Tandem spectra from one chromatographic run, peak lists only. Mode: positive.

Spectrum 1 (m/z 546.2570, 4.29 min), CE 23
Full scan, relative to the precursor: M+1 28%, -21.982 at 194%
58.9400 2
167.9798 3
177.9518 2
184.0733 6
232.1645 2
443.5375 2
468.4373 2
485.2046 4
517.1206 2
529.3729 2
546.2563 100

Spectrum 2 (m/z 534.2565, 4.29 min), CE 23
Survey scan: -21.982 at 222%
63.0758 5
87.0748 4
370.8299 4
493.1424 4
534.2559 100

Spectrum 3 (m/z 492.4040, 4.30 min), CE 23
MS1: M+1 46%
89.0033 97
98.9761 81
152.1497 100
153.8222 80
232.0963 93

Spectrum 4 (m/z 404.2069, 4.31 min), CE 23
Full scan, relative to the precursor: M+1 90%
71.0787 54
142.8988 44
202.0657 100
225.7939 44

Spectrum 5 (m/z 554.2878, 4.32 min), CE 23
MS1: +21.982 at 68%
61.9984 17
66.0621 19
117.1218 19
223.0090 18
269.0113 22
293.9116 19
350.2584 17
382.0894 20
413.2689 100
430.3129 17
495.2475 18
509.3735 21
513.7943 23
541.3364 23

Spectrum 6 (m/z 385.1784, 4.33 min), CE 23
81.0701 6
82.1188 5
93.0697 5
187.8816 5
299.9956 6
385.1786 100

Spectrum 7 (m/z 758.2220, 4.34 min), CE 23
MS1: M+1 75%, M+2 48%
149.0453 15
167.0557 9
221.0850 20
225.0431 10
239.0951 20
281.0505 40
295.1032 8
299.0616 100
355.0698 51
359.0286 39
415.0367 47
429.0885 67
503.1077 57
758.2184 11

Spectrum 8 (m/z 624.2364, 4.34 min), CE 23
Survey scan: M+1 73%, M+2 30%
102.0851 43
116.0857 35
133.8495 38
184.0735 100
221.0841 42
284.0511 37
337.6867 41
342.1490 36

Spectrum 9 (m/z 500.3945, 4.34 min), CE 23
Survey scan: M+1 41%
164.0081 10
176.0877 8
184.0736 10
193.1040 7
204.0155 7
213.0337 8
226.1022 8
230.8605 9
260.8665 9
391.8032 8
457.2310 9
469.0114 8
500.3937 100

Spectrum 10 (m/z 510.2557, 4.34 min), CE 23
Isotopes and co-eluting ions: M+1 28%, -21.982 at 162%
112.0156 3
113.9201 3
184.0731 18
195.2076 3
213.0134 3
263.8056 4
308.2294 3
424.3885 3
426.4640 3
449.2050 6
510.2563 100

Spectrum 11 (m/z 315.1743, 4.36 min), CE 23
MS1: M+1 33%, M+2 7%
112.1105 100
160.1585 98

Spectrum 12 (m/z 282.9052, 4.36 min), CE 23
63.0755 96
65.0655 89
101.0946 86
177.8675 94
203.0256 83
226.9951 95
241.2691 100

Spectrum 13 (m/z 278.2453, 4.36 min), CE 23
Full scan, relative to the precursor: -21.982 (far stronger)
50.3105 24
51.7796 24
69.7878 22
100.1890 20
100.7178 22
109.3891 23
133.4566 23
136.6940 22
190.1403 22
216.3820 23
278.2452 100

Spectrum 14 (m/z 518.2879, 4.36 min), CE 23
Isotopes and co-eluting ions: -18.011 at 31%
87.9652 26
111.1519 25
146.9810 29
151.1670 28
152.0551 25
168.1163 31
180.0366 24
377.2685 49
406.3745 29
459.2484 100

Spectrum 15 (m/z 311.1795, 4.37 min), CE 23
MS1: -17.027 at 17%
68.9316 75
81.3785 100
81.8405 83
218.5059 82

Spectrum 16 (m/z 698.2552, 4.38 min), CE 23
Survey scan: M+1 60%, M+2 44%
208.9384 45
221.0850 66
239.0944 85
295.1033 100
369.1222 97
427.8042 42

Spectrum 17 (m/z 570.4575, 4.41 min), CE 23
104.0543 10
133.0859 23
177.1117 12
183.0690 9
184.0735 100
202.0656 17
328.2933 13
371.2277 26
486.8859 12
559.6132 10

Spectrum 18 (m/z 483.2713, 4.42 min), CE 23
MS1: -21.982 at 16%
58.0058 83
164.9518 72
249.8948 73
467.3560 100

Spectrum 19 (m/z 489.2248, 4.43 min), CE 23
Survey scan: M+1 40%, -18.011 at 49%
64.8872 3
64.8896 4
311.1577 4
400.7213 4
446.2358 13
489.2254 100

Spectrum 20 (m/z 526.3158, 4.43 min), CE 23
72.0267 9
133.0860 12
133.0919 8
164.0080 11
177.1113 9
178.9795 8
239.2038 11
274.9854 9
327.2010 31
384.9528 11
385.2739 100
463.9865 11
483.2451 22
509.4042 20

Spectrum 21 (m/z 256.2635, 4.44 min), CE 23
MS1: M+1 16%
256.2632 100

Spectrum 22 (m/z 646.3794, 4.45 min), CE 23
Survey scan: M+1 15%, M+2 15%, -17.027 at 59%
72.7172 42
100.3871 44
156.2518 41
184.0730 100
234.6954 41
436.5530 44
455.9218 57
477.6208 45
535.3647 42

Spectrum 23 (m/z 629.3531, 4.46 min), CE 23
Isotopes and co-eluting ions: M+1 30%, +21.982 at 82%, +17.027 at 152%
74.9846 97
88.0077 80
142.1784 100
184.0733 98
434.2678 97

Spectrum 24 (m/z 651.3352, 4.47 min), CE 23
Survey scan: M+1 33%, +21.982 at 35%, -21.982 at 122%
184.0731 5
189.8202 4
197.8841 3
247.0199 3
329.7246 3
510.4136 4
577.2614 8
651.3349 100

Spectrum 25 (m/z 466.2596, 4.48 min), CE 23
62.9868 14
72.9054 12
271.8789 13
325.2740 100

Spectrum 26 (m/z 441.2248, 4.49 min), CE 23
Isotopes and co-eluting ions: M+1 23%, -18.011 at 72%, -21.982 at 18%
50.9213 2
63.0343 2
441.2245 100

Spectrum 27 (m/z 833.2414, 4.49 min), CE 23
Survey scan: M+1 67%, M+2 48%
107.9672 20
109.9044 18
133.0863 22
171.1274 22
299.0627 25
330.1497 20
355.0710 100
356.0707 32
357.0685 48
536.3016 22
605.0428 19

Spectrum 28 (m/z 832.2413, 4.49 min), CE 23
167.0393 8
218.1788 7
222.9517 9
239.0955 13
251.2025 8
281.0523 12
299.0624 34
312.9171 9
345.7224 7
355.0701 100
415.0383 17
429.0890 20
710.9880 10
752.3821 9

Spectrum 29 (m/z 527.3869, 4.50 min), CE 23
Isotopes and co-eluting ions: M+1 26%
184.0733 100
386.2775 5
387.2898 12
484.2533 7
527.3858 13

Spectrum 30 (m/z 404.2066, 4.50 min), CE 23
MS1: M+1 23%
65.0009 84
100.8716 78
101.8597 100
104.8494 77
140.1258 75
176.0615 84
218.2126 95
247.1799 83

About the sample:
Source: Homo sapiens
MS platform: Thermo Orbitrap Exploris 240
Sample: time: 72 hours post infection; strain: HFF-hTERT fibroblasts; material: cultured fibroblast cells; treatment: mock infection; chromatography: Reversed phase; Phenomenex Kinetex C18 (100 x 2.1mm,2.6um)
Data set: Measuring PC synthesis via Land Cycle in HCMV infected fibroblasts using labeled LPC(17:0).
